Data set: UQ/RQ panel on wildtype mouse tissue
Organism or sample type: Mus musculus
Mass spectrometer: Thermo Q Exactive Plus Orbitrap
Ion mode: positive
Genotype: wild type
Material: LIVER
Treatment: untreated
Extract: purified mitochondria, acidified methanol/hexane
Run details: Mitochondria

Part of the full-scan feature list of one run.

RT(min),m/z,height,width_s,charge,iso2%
5.00,826.154,2.4e4,5,-,-
5.00,661.500,2.3e4,13,2,-
5.00,848.754,2.0e4,10,-,-
5.01,642.604,6.8e4,5,1,-
5.01,768.674,5.8e4,6,-,-
5.01,820.721,5.0e4,9,1,-
5.01,727.588,4.9e4,2,-,-
5.01,703.412,4.0e4,14,-,-
5.01,901.718,3.8e4,12,-,-
5.01,842.692,3.7e4,20,-,-
5.01,971.776,3.4e4,7,-,-
5.01,748.550,2.7e4,11,-,-
5.01,817.467,1.9e4,13,-,-
5.02,787.582,5.8e4,6,-,-
5.02,621.544,4.1e4,4,-,-
5.02,621.434,3.1e4,6,-,-
5.02,788.628,2.2e4,8,-,-
5.02,601.467,2.1e4,7,-,-
5.02,769.552,1.8e4,6,-,-
5.03,674.632,7.7e4,6,1,-
5.03,943.733,7.1e4,10,-,-
5.03,799.483,5.6e4,6,-,-
5.03,648.856,5.4e4,6,1,-
5.03,801.470,5.0e4,7,1,-
5.03,677.090,4.7e4,3,2,-
5.03,828.653,4.6e4,7,-,-
5.03,962.787,4.2e4,16,1,-
5.03,626.590,4.1e4,5,1,-
5.03,630.402,4.1e4,4,-,-
5.03,730.566,4.0e4,14,-,-
5.03,806.729,2.8e4,7,-,-
5.03,798.484,2.8e4,6,-,-
5.04,648.404,6.7e4,5,-,-
5.04,936.758,6.3e4,4,1,-
5.04,918.701,5.5e4,11,-,-
5.04,705.541,4.9e4,6,-,-
5.04,813.596,4.4e4,5,-,-
5.04,933.683,4.3e4,4,-,-
5.04,694.701,4.1e4,5,-,-
5.04,854.700,4.0e4,4,-,-
5.04,833.587,3.9e4,9,-,-
5.04,753.536,3.3e4,5,-,-
5.04,704.529,2.9e4,7,-,-
5.04,600.612,2.7e4,7,1,-
5.04,811.694,2.7e4,4,-,-
5.04,855.172,2.3e4,6,-,-
5.05,693.686,6.9e4,5,-,-
5.05,884.700,6.0e4,16,-,-
5.05,800.478,5.3e4,6,-,-
5.05,925.697,3.9e4,4,-,-
5.05,732.675,3.8e4,5,1,-
5.05,951.707,2.8e4,6,-,-
5.05,735.706,2.7e4,8,-,-
5.05,734.709,2.4e4,4,-,-
5.05,834.221,2.2e4,5,1,-
5.05,810.702,2.2e4,4,-,-
5.05,774.588,2.0e4,3,-,-
5.05,759.577,1.9e4,5,-,-
5.05,838.720,1.8e4,4,-,-
5.06,835.576,2.6e4,4,-,-
5.06,730.422,2.5e4,16,-,-
5.06,791.550,2.2e4,7,-,-
5.06,640.475,2.0e4,3,-,-
5.06,834.601,2.0e4,3,-,-
5.06,617.479,2.0e4,28,-,-
5.07,810.537,2.5e4,9,-,-
5.07,807.566,2.4e4,11,-,-
5.07,661.485,2.1e4,7,-,-
5.07,952.754,2.0e4,4,-,-
5.08,814.676,4.6e4,2,1,-
5.08,961.746,3.6e4,7,-,-
5.08,717.511,2.9e4,4,-,-
5.08,724.532,2.7e4,6,-,-
5.08,817.667,2.6e4,6,-,-
5.08,731.576,2.0e4,7,-,-
5.08,988.755,1.9e4,4,-,-
5.08,859.712,1.9e4,5,-,-
5.09,715.507,5.4e4,7,-,-
5.09,871.729,4.3e4,15,-,-
5.09,714.511,4.0e4,10,-,-
5.09,725.532,3.5e4,4,1,-
5.09,973.697,3.4e4,4,1,-
5.09,660.578,3.2e4,4,1,-
5.09,688.508,2.8e4,6,-,-
5.09,776.580,2.1e4,5,-,-
5.10,945.701,5.9e4,3,-,-
5.10,947.695,3.8e4,8,-,-
5.10,702.537,3.0e4,25,1,-
5.10,723.506,2.8e4,23,-,-
5.10,823.637,2.8e4,6,-,-
5.11,812.661,3.7e4,4,-,-
5.11,913.218,1.9e4,7,-,-
5.12,811.644,5.1e4,3,-,-
5.12,759.597,2.9e4,4,-,-
5.12,839.664,2.4e4,6,-,-
5.12,813.680,2.1e4,6,-,-
5.13,615.585,6.3e4,18,-,-
5.13,785.628,5.1e4,4,1,-
5.13,879.758,5.0e4,8,-,-
5.13,806.695,3.7e4,4,-,-
5.13,865.669,3.4e4,14,-,-
5.13,767.532,2.8e4,15,-,-
5.13,635.457,2.7e4,11,-,-
5.13,953.728,2.6e4,10,-,-
5.13,773.614,2.3e4,7,-,-
5.13,832.717,2.3e4,4,-,-
5.13,635.562,2.1e4,3,-,-
5.13,856.677,2.0e4,7,-,-
5.14,938.760,7.0e4,15,-,-
5.14,906.788,6.7e4,13,-,-
5.14,914.760,6.1e4,9,-,-
5.14,939.747,5.7e4,13,1,-
5.14,841.697,5.0e4,9,-,-
5.14,889.664,4.7e4,9,-,-
5.14,927.713,3.9e4,15,-,-
5.14,688.644,3.9e4,3,1,-
5.14,882.680,3.7e4,12,-,-
5.14,716.533,3.2e4,3,-,-
5.14,836.743,2.7e4,6,-,-
5.14,767.517,2.6e4,4,-,-
5.14,925.737,2.5e4,6,-,-
5.14,958.768,2.4e4,6,-,-
5.14,776.481,2.4e4,3,-,-
5.14,955.748,2.4e4,6,-,-
5.14,942.241,2.2e4,4,-,-
5.14,991.745,2.2e4,4,-,-
5.14,965.743,2.2e4,4,-,-
5.15,885.716,8.2e4,12,-,-
5.15,888.773,6.6e4,8,-,-
5.15,853.741,6.0e4,7,1,-
5.15,886.731,5.9e4,7,1,-
5.15,668.653,5.2e4,9,1,-
5.15,841.688,5.1e4,9,-,-
5.15,616.467,4.7e4,103,-,-
5.15,827.728,3.9e4,7,-,-
5.15,876.732,3.7e4,4,1,68
5.15,755.670,3.0e4,6,-,-
5.15,872.738,2.9e4,9,-,-
5.15,848.782,2.6e4,3,-,-
5.15,722.672,2.1e4,9,-,-
5.15,852.743,2.0e4,5,-,-
5.15,736.691,1.9e4,10,-,-
5.16,987.676,8.0e4,5,1,29
5.16,908.684,7.3e4,6,-,-
5.16,880.768,5.9e4,11,-,-
5.16,956.794,3.5e4,13,-,-
5.16,739.497,3.2e4,19,-,-
5.16,710.511,2.9e4,37,-,-
5.16,899.751,2.9e4,9,-,-
5.16,658.506,2.9e4,38,-,-
5.16,764.720,2.0e4,4,-,-
5.16,792.729,2.0e4,5,-,-
5.16,686.548,1.9e4,9,-,-
5.16,748.702,1.9e4,12,-,-
5.16,706.680,1.9e4,2,-,-
5.16,641.587,1.9e4,12,-,-
5.17,936.723,3.7e4,4,-,-
5.17,792.563,2.4e4,14,1,-
5.17,808.721,2.3e4,23,-,-
5.18,800.519,4.0e4,6,-,-
5.18,647.500,3.5e4,3,-,-
5.18,664.635,3.1e4,4,-,-
5.18,746.692,2.2e4,9,1,-
5.19,645.626,4.0e4,6,-,-
5.19,976.743,1.8e4,7,-,-
5.20,825.671,3.1e4,7,-,-
5.20,960.770,2.0e4,3,-,-
5.20,821.727,1.8e4,5,-,-
5.21,755.687,2.4e4,4,-,-
5.21,792.549,1.9e4,7,-,-
5.21,684.625,1.9e4,6,-,-
5.22,799.643,5.7e4,7,1,-
5.22,800.657,3.4e4,7,-,-
5.22,962.782,3.0e4,9,-,-
5.22,822.734,2.5e4,9,-,-
5.22,810.551,2.5e4,17,-,-
5.22,889.660,2.4e4,7,-,-
5.22,848.772,2.4e4,6,1,-
5.22,769.537,2.3e4,9,-,-
5.22,796.712,2.2e4,4,-,-
5.22,808.730,2.0e4,15,-,-
5.23,773.632,5.2e4,7,1,-
5.23,933.686,5.2e4,4,-,-
5.23,890.721,4.5e4,4,-,-
5.23,625.637,2.9e4,10,-,-
5.23,874.793,2.7e4,11,-,-
5.23,838.725,2.6e4,6,-,-
5.23,642.511,2.5e4,4,-,-
5.24,921.714,7.9e4,4,1,-
5.24,768.678,5.8e4,4,1,-
5.24,600.612,3.8e4,9,-,-
5.24,682.486,3.6e4,19,-,-
5.24,740.543,2.8e4,4,-,-
5.24,881.747,2.7e4,6,-,-
5.24,927.726,2.6e4,6,-,-
5.24,728.520,2.5e4,7,-,-
5.24,751.520,2.5e4,18,-,-
5.24,834.743,2.2e4,10,-,-
5.24,778.746,2.2e4,3,-,-
5.24,817.660,1.9e4,5,-,-
